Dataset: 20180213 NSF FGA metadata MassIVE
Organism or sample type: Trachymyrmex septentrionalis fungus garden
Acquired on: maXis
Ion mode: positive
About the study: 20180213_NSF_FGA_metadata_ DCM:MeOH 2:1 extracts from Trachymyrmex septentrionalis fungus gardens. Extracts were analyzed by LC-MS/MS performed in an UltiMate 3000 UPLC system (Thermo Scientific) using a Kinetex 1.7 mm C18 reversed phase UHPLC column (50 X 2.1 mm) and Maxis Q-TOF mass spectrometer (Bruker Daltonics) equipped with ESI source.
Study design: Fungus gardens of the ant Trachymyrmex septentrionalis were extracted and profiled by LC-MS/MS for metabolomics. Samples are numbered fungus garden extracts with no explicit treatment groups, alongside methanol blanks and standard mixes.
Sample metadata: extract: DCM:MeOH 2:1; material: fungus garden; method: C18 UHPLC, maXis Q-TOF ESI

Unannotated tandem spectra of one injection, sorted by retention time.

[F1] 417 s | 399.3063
| m/z (Th) | Relative intensity |
| :--- | :--- |
| 101.0408 | 8.9 |
| 115.9554 | 13.7 |
| 117.9580 | 21.8 |
| 133.9695 | 9.6 |
| 142.9322 | 6.8 |
| 165.0741 | 10.1 |
| 266.1617 | 6.5 |
| 296.3139 | 7.6 |
| 315.1840 | 7.2 |
| 316.1568 | 7.2 |
| 317.9796 | 10.3 |
| 331.9547 | 7.0 |
| 332.0180 | 13.8 |
| 333.0441 | 6.1 |
| 340.2330 | 8.9 |
| 340.7555 | 4.5 |
| 340.9049 | 4.6 |
| 356.9438 | 4.5 |
| 359.1882 | 9.1 |
| 379.3027 | 10.7 |
| 394.9877 | 8.5 |
| 399.3061 | 100.0 |

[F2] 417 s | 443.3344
| m/z (Th) | Relative intensity |
| :--- | :--- |
| 142.9373 | 5.9 |
| 163.1111 | 10.1 |
| 230.9503 | 5.9 |
| 233.1379 | 7.2 |
| 254.9100 | 5.5 |
| 302.1847 | 5.5 |
| 342.2345 | 5.9 |
| 361.2703 | 4.9 |
| 387.2530 | 4.9 |
| 441.2369 | 6.8 |
| 443.3358 | 100.0 |

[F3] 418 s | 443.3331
| m/z (Th) | Relative intensity |
| :--- | :--- |
| 96.0765 | 8.5 |
| 107.0524 | 4.6 |
| 134.9983 | 9.4 |
| 173.0777 | 6.4 |
| 177.1673 | 10.7 |
| 191.0741 | 7.0 |
| 191.1062 | 7.7 |
| 197.0891 | 9.0 |
| 216.1372 | 7.4 |
| 227.1027 | 6.5 |
| 240.9480 | 6.5 |
| 277.0789 | 5.3 |
| 311.3053 | 3.8 |
| 341.3176 | 7.8 |
| 355.8868 | 4.9 |
| 359.2380 | 6.9 |
| 360.2421 | 4.6 |
| 364.1685 | 5.3 |
| 398.2641 | 7.4 |
| 441.2263 | 10.9 |
| 443.3358 | 100.0 |

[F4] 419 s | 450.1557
| m/z (Th) | Relative intensity |
| :--- | :--- |
| 100.1064 | 3.1 |
| 114.9535 | 3.4 |
| 119.0517 | 4.0 |
| 123.1164 | 3.5 |
| 135.0779 | 100.0 |
| 136.0837 | 8.8 |
| 136.1047 | 3.1 |
| 161.0573 | 3.4 |
| 162.1282 | 4.1 |
| 166.9875 | 3.7 |
| 168.0292 | 3.3 |
| 221.1020 | 3.0 |
| 226.8916 | 3.8 |
| 230.8091 | 3.4 |
| 240.0593 | 3.6 |
| 265.1599 | 3.0 |
| 283.1689 | 3.0 |
| 284.1688 | 3.3 |
| 317.0840 | 3.5 |
| 394.0873 | 12.8 |
| 395.0935 | 4.9 |
| 404.0427 | 3.8 |

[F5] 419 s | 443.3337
| m/z (Th) | Relative intensity |
| :--- | :--- |
| 108.0592 | 11.4 |
| 123.0857 | 12.4 |
| 136.0737 | 10.5 |
| 174.0509 | 4.8 |
| 192.0597 | 15.3 |
| 209.1294 | 12.2 |
| 315.1186 | 9.0 |
| 321.2190 | 10.9 |
| 333.1484 | 8.7 |
| 391.7734 | 8.8 |
| 403.0303 | 13.4 |
| 441.2217 | 17.3 |
| 443.3288 | 100.0 |

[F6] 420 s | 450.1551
| m/z (Th) | Relative intensity |
| :--- | :--- |
| 107.0463 | 14.8 |
| 135.0792 | 100.0 |
| 135.1660 | 9.7 |
| 136.0779 | 6.5 |
| 136.0958 | 7.0 |
| 149.0225 | 3.9 |
| 173.0760 | 10.7 |
| 177.1557 | 6.5 |
| 195.1058 | 6.5 |
| 233.0427 | 4.4 |
| 257.1469 | 4.6 |
| 299.8430 | 4.6 |
| 316.0800 | 6.5 |
| 323.0521 | 5.3 |
| 341.2297 | 4.1 |
| 359.2566 | 5.3 |
| 385.2643 | 7.0 |
| 394.0943 | 7.0 |
| 408.1025 | 4.7 |
| 412.1093 | 4.1 |
| 448.2260 | 5.4 |
| 450.1522 | 11.5 |

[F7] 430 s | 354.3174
| m/z (Th) | Relative intensity |
| :--- | :--- |
| 95.0107 | 19.5 |
| 97.0487 | 48.5 |
| 101.0380 | 22.9 |
| 113.0818 | 100.0 |
| 115.0520 | 42.0 |
| 161.0990 | 26.8 |
| 185.1663 | 34.6 |
| 225.1977 | 42.4 |
| 289.2552 | 21.6 |
| 295.2790 | 32.0 |
| 299.1997 | 18.2 |
| 325.3280 | 44.2 |

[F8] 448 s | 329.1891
| m/z (Th) | Relative intensity |
| :--- | :--- |
| 105.0678 | 57.1 |
| 106.0728 | 9.2 |
| 144.0563 | 4.1 |
| 174.1016 | 4.0 |
| 181.1007 | 7.2 |
| 203.0838 | 5.3 |
| 204.0942 | 4.4 |
| 205.0963 | 4.5 |
| 207.1209 | 4.1 |
| 209.0536 | 3.7 |
| 218.1043 | 8.6 |
| 218.1242 | 5.5 |
| 222.0989 | 3.9 |
| 227.1798 | 7.2 |
| 251.1413 | 100.0 |
| 252.1028 | 4.5 |
| 252.1445 | 26.7 |
| 252.1997 | 4.3 |
| 258.8641 | 4.2 |
| 324.2162 | 3.5 |

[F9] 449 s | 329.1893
| m/z (Th) | Relative intensity |
| :--- | :--- |
| 105.0680 | 65.9 |
| 105.0934 | 11.1 |
| 111.1010 | 4.4 |
| 145.0595 | 11.1 |
| 155.0847 | 8.6 |
| 182.1039 | 7.2 |
| 183.1154 | 6.9 |
| 185.2263 | 8.7 |
| 192.0848 | 15.7 |
| 197.0991 | 15.1 |
| 222.1027 | 7.4 |
| 251.1389 | 100.0 |
| 252.1452 | 13.1 |
| 261.1214 | 5.2 |
| 268.0521 | 3.9 |
| 269.2628 | 7.6 |
| 310.9650 | 12.5 |

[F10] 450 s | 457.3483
| m/z (Th) | Relative intensity |
| :--- | :--- |
| 137.0068 | 7.6 |
| 145.0834 | 4.1 |
| 153.0894 | 6.6 |
| 188.0689 | 4.2 |
| 189.1573 | 4.2 |
| 214.1256 | 6.5 |
| 219.1676 | 2.2 |
| 239.1605 | 3.8 |
| 293.2101 | 7.3 |
| 397.2198 | 6.2 |
| 400.2663 | 8.6 |
| 401.1770 | 3.8 |
| 421.7540 | 6.4 |
| 438.3344 | 4.1 |
| 457.3465 | 100.0 |

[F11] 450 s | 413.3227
| m/z (Th) | Relative intensity |
| :--- | :--- |
| 95.0793 | 3.1 |
| 97.0979 | 4.7 |
| 100.0386 | 3.9 |
| 102.0585 | 11.5 |
| 104.0517 | 8.7 |
| 105.0568 | 6.2 |
| 120.0784 | 3.9 |
| 126.0519 | 4.4 |
| 150.0566 | 15.4 |
| 154.0410 | 3.4 |
| 162.0746 | 4.4 |
| 166.0801 | 3.9 |
| 167.1031 | 4.0 |
| 172.0092 | 4.1 |
| 172.0593 | 16.3 |
| 172.0922 | 3.9 |
| 173.0607 | 6.6 |
| 214.1766 | 7.5 |
| 274.2057 | 3.3 |
| 284.1748 | 3.6 |
| 366.2969 | 4.3 |
| 413.3209 | 100.0 |

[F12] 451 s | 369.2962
| m/z (Th) | Relative intensity |
| :--- | :--- |
| 176.0646 | 10.2 |
| 181.0002 | 10.1 |
| 191.1417 | 7.9 |
| 235.2038 | 8.7 |
| 281.2995 | 10.8 |
| 299.1355 | 4.7 |
| 313.1815 | 6.8 |
| 345.2097 | 6.4 |
| 350.3303 | 5.8 |
| 369.2943 | 100.0 |

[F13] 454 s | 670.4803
| m/z (Th) | Relative intensity |
| :--- | :--- |
| 123.1127 | 9.9 |
| 142.0246 | 62.0 |
| 161.1326 | 11.7 |
| 197.1134 | 9.6 |
| 227.0382 | 14.1 |
| 241.0486 | 11.1 |
| 283.1350 | 10.6 |
| 317.0885 | 10.2 |
| 352.2863 | 10.7 |
| 370.2833 | 12.6 |
| 415.9903 | 13.0 |
| 428.2546 | 10.0 |
| 593.3474 | 10.1 |
| 593.4331 | 11.6 |
| 622.0306 | 35.4 |
| 623.0255 | 18.8 |
| 624.0292 | 12.7 |
| 634.4487 | 30.2 |
| 635.4651 | 17.7 |
| 652.4584 | 100.0 |
| 653.4727 | 33.4 |
| 654.4818 | 14.3 |

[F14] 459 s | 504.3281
| m/z (Th) | Relative intensity |
| :--- | :--- |
| 105.0677 | 16.4 |
| 135.1139 | 9.7 |
| 148.1098 | 12.6 |
| 164.1123 | 9.7 |
| 190.1190 | 13.8 |
| 217.1073 | 11.7 |
| 234.1151 | 20.7 |
| 236.1275 | 35.5 |
| 237.1328 | 9.7 |
| 252.1286 | 17.0 |
| 254.1371 | 51.8 |
| 255.1372 | 13.4 |
| 301.2167 | 12.0 |
| 332.1813 | 59.8 |
| 388.2408 | 21.8 |
| 392.1990 | 40.6 |
| 418.2399 | 9.6 |
| 444.3097 | 48.3 |
| 444.3589 | 9.5 |
| 445.3111 | 17.2 |
| 502.3141 | 11.7 |
| 504.3279 | 100.0 |

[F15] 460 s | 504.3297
| m/z (Th) | Relative intensity |
| :--- | :--- |
| 143.0796 | 5.1 |
| 145.1078 | 5.4 |
| 162.1247 | 4.7 |
| 180.0994 | 4.8 |
| 181.1204 | 12.6 |
| 190.1158 | 5.3 |
| 208.1274 | 5.4 |
| 218.1129 | 8.6 |
| 223.1177 | 5.4 |
| 236.1263 | 13.6 |
| 237.1325 | 12.8 |
| 305.1695 | 6.3 |
| 306.1808 | 5.3 |
| 332.1812 | 18.8 |
| 333.1858 | 13.4 |
| 388.2540 | 8.4 |
| 392.1963 | 28.6 |
| 444.3067 | 36.7 |
| 445.3051 | 8.0 |
| 448.2743 | 6.6 |
| 502.3332 | 8.1 |
| 504.3292 | 100.0 |

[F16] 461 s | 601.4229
| m/z (Th) | Relative intensity |
| :--- | :--- |
| 117.0904 | 44.1 |
| 118.0907 | 31.2 |
| 175.1312 | 34.2 |
| 197.1095 | 38.8 |
| 218.1265 | 27.8 |
| 233.1701 | 51.7 |
| 289.1237 | 34.6 |
| 311.1582 | 32.3 |
| 313.1931 | 38.8 |
| 329.1708 | 27.4 |
| 371.2032 | 28.9 |
| 383.2771 | 60.4 |
| 385.2322 | 28.1 |
| 388.2347 | 33.8 |
| 389.1886 | 27.8 |
| 389.2636 | 36.5 |
| 423.8894 | 49.4 |
| 505.3387 | 100.0 |
| 521.3794 | 45.2 |
| 533.2479 | 29.3 |
| 544.3922 | 43.7 |
| 550.8206 | 46.0 |

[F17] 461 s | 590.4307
| m/z (Th) | Relative intensity |
| :--- | :--- |
| 117.9546 | 40.6 |
| 133.0632 | 51.6 |
| 137.1071 | 58.5 |
| 157.1173 | 53.2 |
| 190.0463 | 47.4 |
| 216.1464 | 66.3 |
| 231.1526 | 47.4 |
| 233.1732 | 49.5 |
| 235.1560 | 44.2 |
| 250.2749 | 40.6 |
| 280.1534 | 78.5 |
| 281.1579 | 100.0 |
| 298.1697 | 39.5 |
| 306.1268 | 39.5 |
| 317.2040 | 49.0 |
| 367.2605 | 39.5 |
| 393.0708 | 50.6 |
| 413.2167 | 49.5 |
| 418.2196 | 49.0 |
| 530.3535 | 90.0 |
| 531.3417 | 79.5 |
| 555.3431 | 45.8 |

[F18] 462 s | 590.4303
| m/z (Th) | Relative intensity |
| :--- | :--- |
| 101.0962 | 20.0 |
| 115.0723 | 46.7 |
| 117.0882 | 27.8 |
| 131.0435 | 21.0 |
| 157.1273 | 53.1 |
| 175.1518 | 24.5 |
| 201.1109 | 20.0 |
| 234.1560 | 25.6 |
| 302.1486 | 21.3 |
| 322.1629 | 18.1 |
| 396.7258 | 21.8 |
| 425.2540 | 23.7 |
| 425.2985 | 33.4 |
| 474.2730 | 18.3 |
| 475.2742 | 45.0 |
| 528.3500 | 23.5 |
| 531.2866 | 18.6 |
| 587.0469 | 27.0 |
| 587.4149 | 97.1 |
| 588.3486 | 28.0 |
| 588.4119 | 100.0 |
| 590.4321 | 17.5 |

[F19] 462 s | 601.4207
| m/z (Th) | Relative intensity |
| :--- | :--- |
| 108.0840 | 40.2 |
| 117.0888 | 100.0 |
| 134.9961 | 27.8 |
| 135.1015 | 47.8 |
| 152.0007 | 34.2 |
| 165.0864 | 31.2 |
| 165.1250 | 36.8 |
| 195.1001 | 27.4 |
| 233.1769 | 41.4 |
| 331.2113 | 30.1 |
| 371.2521 | 48.9 |
| 389.2444 | 97.8 |
| 390.2686 | 28.2 |
| 447.2884 | 25.2 |
| 448.2973 | 36.8 |
| 491.2671 | 53.8 |
| 499.2966 | 37.2 |
| 506.3386 | 36.5 |
| 529.8155 | 32.0 |
| 543.3105 | 29.3 |
| 543.3809 | 57.9 |
| 563.3851 | 26.3 |

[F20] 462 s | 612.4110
| m/z (Th) | Relative intensity |
| :--- | :--- |
| 157.0852 | 7.0 |
| 184.0708 | 5.4 |
| 215.1399 | 5.9 |
| 228.0926 | 8.0 |
| 234.1765 | 10.4 |
| 249.1065 | 6.9 |
| 283.2478 | 6.7 |
| 285.1767 | 6.5 |
| 309.1243 | 5.1 |
| 322.2107 | 6.9 |
| 355.0702 | 7.1 |
| 393.1991 | 5.1 |
| 408.1942 | 5.1 |
| 413.3224 | 5.8 |
| 415.2962 | 5.9 |
| 442.2888 | 7.3 |
| 448.2918 | 7.6 |
| 483.2829 | 6.0 |
| 490.1267 | 5.6 |
| 529.4014 | 5.1 |
| 536.3225 | 6.5 |
| 612.4142 | 100.0 |

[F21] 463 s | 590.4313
| m/z (Th) | Relative intensity |
| :--- | :--- |
| 115.0777 | 22.2 |
| 117.0870 | 19.1 |
| 157.1091 | 41.2 |
| 165.0846 | 27.8 |
| 175.1310 | 63.4 |
| 216.1370 | 18.6 |
| 233.1699 | 21.9 |
| 255.0924 | 19.3 |
| 281.0873 | 21.9 |
| 281.1382 | 19.6 |
| 282.1404 | 21.7 |
| 295.1986 | 35.3 |
| 297.1331 | 19.3 |
| 313.2084 | 70.9 |
| 331.2208 | 22.4 |
| 520.3314 | 23.7 |
| 530.3328 | 23.7 |
| 530.7462 | 19.1 |
| 531.3271 | 27.8 |
| 587.4106 | 100.0 |
| 588.3520 | 39.2 |
| 588.4146 | 88.7 |

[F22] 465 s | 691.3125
| m/z (Th) | Relative intensity |
| :--- | :--- |
| 97.1049 | 1.2 |
| 123.1147 | 2.0 |
| 237.2173 | 2.1 |
| 239.2464 | 2.7 |
| 240.2390 | 2.0 |
| 247.1390 | 1.3 |
| 263.0851 | 1.2 |
| 280.2614 | 1.2 |
| 282.2703 | 1.1 |
| 435.2983 | 1.1 |
| 457.2774 | 2.0 |
| 474.2671 | 1.2 |
| 521.3011 | 1.2 |
| 523.4877 | 1.4 |
| 549.4880 | 19.9 |
| 550.4871 | 8.7 |
| 551.4932 | 4.0 |
| 579.1926 | 2.0 |
| 635.2624 | 2.4 |
| 653.4574 | 1.3 |
| 689.4384 | 1.2 |
| 691.3109 | 100.0 |

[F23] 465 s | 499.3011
| m/z (Th) | Relative intensity |
| :--- | :--- |
| 151.1206 | 4.6 |
| 153.0023 | 3.8 |
| 191.0974 | 4.2 |
| 227.1231 | 4.1 |
| 237.1204 | 3.8 |
| 247.0929 | 4.3 |
| 335.2313 | 6.7 |
| 336.1654 | 1.9 |
| 384.2260 | 3.6 |
| 393.1687 | 2.5 |
| 440.3116 | 17.7 |
| 440.3803 | 5.3 |
| 441.3278 | 2.5 |
| 442.3079 | 3.3 |
| 457.2248 | 3.5 |
| 492.9955 | 2.3 |
| 496.4568 | 2.4 |
| 497.3576 | 2.4 |
| 499.3008 | 100.0 |

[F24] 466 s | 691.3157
| m/z (Th) | Relative intensity |
| :--- | :--- |
| 95.0871 | 6.2 |
| 98.1078 | 4.6 |
| 109.0972 | 5.1 |
| 118.0926 | 5.1 |
| 135.1141 | 4.7 |
| 137.1339 | 4.6 |
| 149.1350 | 4.4 |
| 153.0872 | 3.8 |
| 163.1518 | 3.9 |
| 200.9071 | 3.5 |
| 225.2231 | 3.5 |
| 235.1315 | 4.5 |
| 239.2415 | 3.6 |
| 281.2831 | 4.1 |
| 311.2594 | 3.9 |
| 313.2732 | 5.4 |
| 435.2856 | 3.7 |
| 549.4847 | 45.8 |
| 550.4932 | 34.7 |
| 551.4951 | 8.5 |
| 635.2649 | 3.6 |
| 691.3174 | 100.0 |

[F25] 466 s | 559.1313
| m/z (Th) | Relative intensity |
| :--- | :--- |
| 133.0921 | 11.8 |
| 138.9046 | 15.3 |
| 177.1081 | 13.5 |
| 221.1155 | 13.8 |
| 222.1194 | 12.4 |
| 224.0620 | 12.5 |
| 225.0456 | 20.7 |
| 268.9904 | 14.0 |
| 299.0660 | 20.5 |
| 302.0540 | 16.0 |
| 302.3028 | 12.2 |
| 339.1417 | 14.9 |
| 344.0545 | 11.6 |
| 356.0667 | 20.0 |
| 395.2509 | 11.6 |
| 431.3056 | 11.3 |
| 437.2398 | 12.0 |
| 440.3020 | 24.5 |
| 478.2353 | 11.6 |
| 487.2556 | 15.6 |
| 557.3406 | 12.4 |
| 559.1334 | 100.0 |

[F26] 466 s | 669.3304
| m/z (Th) | Relative intensity |
| :--- | :--- |
| 95.0489 | 11.5 |
| 181.0279 | 34.8 |
| 231.2037 | 10.7 |
| 245.0944 | 29.0 |
| 270.0014 | 10.7 |
| 283.1093 | 20.1 |
| 301.1514 | 31.7 |
| 321.2042 | 11.5 |
| 327.1027 | 12.7 |
| 333.1999 | 10.8 |
| 353.1323 | 12.1 |
| 361.1699 | 12.5 |
| 361.2050 | 13.1 |
| 369.1796 | 100.0 |
| 371.2273 | 11.4 |
| 502.1531 | 21.6 |
| 557.2054 | 19.0 |
| 557.2402 | 14.1 |
| 558.2314 | 14.0 |
| 613.2690 | 63.9 |
| 614.2728 | 25.5 |
| 622.0232 | 71.6 |

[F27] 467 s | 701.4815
| m/z (Th) | Relative intensity |
| :--- | :--- |
| 120.9647 | 6.2 |
| 174.0548 | 6.5 |
| 195.0052 | 8.7 |
| 203.1743 | 6.2 |
| 233.1139 | 5.4 |
| 273.1273 | 5.0 |
| 297.0829 | 5.6 |
| 308.1712 | 8.2 |
| 311.1634 | 4.9 |
| 384.8253 | 6.0 |
| 517.3451 | 6.8 |
| 526.9237 | 5.3 |
| 560.4975 | 5.3 |
| 561.4944 | 12.1 |
| 564.4955 | 5.3 |
| 586.3835 | 7.6 |
| 600.5279 | 5.2 |
| 657.4497 | 4.9 |
| 659.2668 | 10.0 |
| 660.9763 | 5.6 |
| 698.9354 | 6.4 |
| 701.4833 | 100.0 |

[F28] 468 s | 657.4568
| m/z (Th) | Relative intensity |
| :--- | :--- |
| 163.1163 | 2.5 |
| 169.1326 | 3.2 |
| 173.0761 | 3.1 |
| 175.1319 | 4.6 |
| 218.9240 | 3.9 |
| 226.0338 | 2.8 |
| 310.3178 | 2.8 |
| 330.1412 | 2.5 |
| 333.1436 | 3.0 |
| 361.3314 | 3.2 |
| 368.2843 | 3.1 |
| 381.1040 | 3.2 |
| 390.2199 | 4.6 |
| 454.2476 | 3.1 |
| 461.6901 | 5.0 |
| 481.2378 | 4.5 |
| 521.3080 | 2.5 |
| 639.2986 | 3.8 |
| 655.3514 | 4.3 |
| 655.4673 | 2.7 |
| 655.5146 | 4.1 |
| 657.4586 | 100.0 |

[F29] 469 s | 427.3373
| m/z (Th) | Relative intensity |
| :--- | :--- |
| 111.0796 | 2.7 |
| 120.0799 | 12.1 |
| 142.9348 | 2.6 |
| 150.0605 | 4.7 |
| 166.0835 | 7.8 |
| 173.9638 | 2.0 |
| 192.1338 | 3.3 |
| 233.1510 | 3.8 |
| 261.1249 | 3.3 |
| 307.2440 | 2.2 |
| 374.1275 | 2.6 |
| 385.0593 | 3.3 |
| 424.3969 | 4.5 |
| 425.2773 | 2.7 |
| 427.3373 | 100.0 |

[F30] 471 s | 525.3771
| m/z (Th) | Relative intensity |
| :--- | :--- |
| 120.9605 | 8.9 |
| 143.0829 | 8.5 |
| 151.0804 | 8.8 |
| 153.0575 | 5.6 |
| 184.8917 | 10.7 |
| 218.1141 | 12.1 |
| 220.0904 | 6.8 |
| 240.1370 | 6.1 |
| 241.0869 | 6.4 |
| 264.1181 | 6.2 |
| 276.1204 | 5.5 |
| 277.1388 | 5.5 |
| 284.8142 | 4.0 |
| 340.2788 | 4.9 |
| 365.1955 | 4.6 |
| 367.1714 | 3.7 |
| 447.3131 | 3.2 |
| 467.2696 | 5.7 |
| 483.2971 | 4.3 |
| 523.3259 | 8.5 |
| 523.3688 | 5.0 |
| 525.3751 | 100.0 |
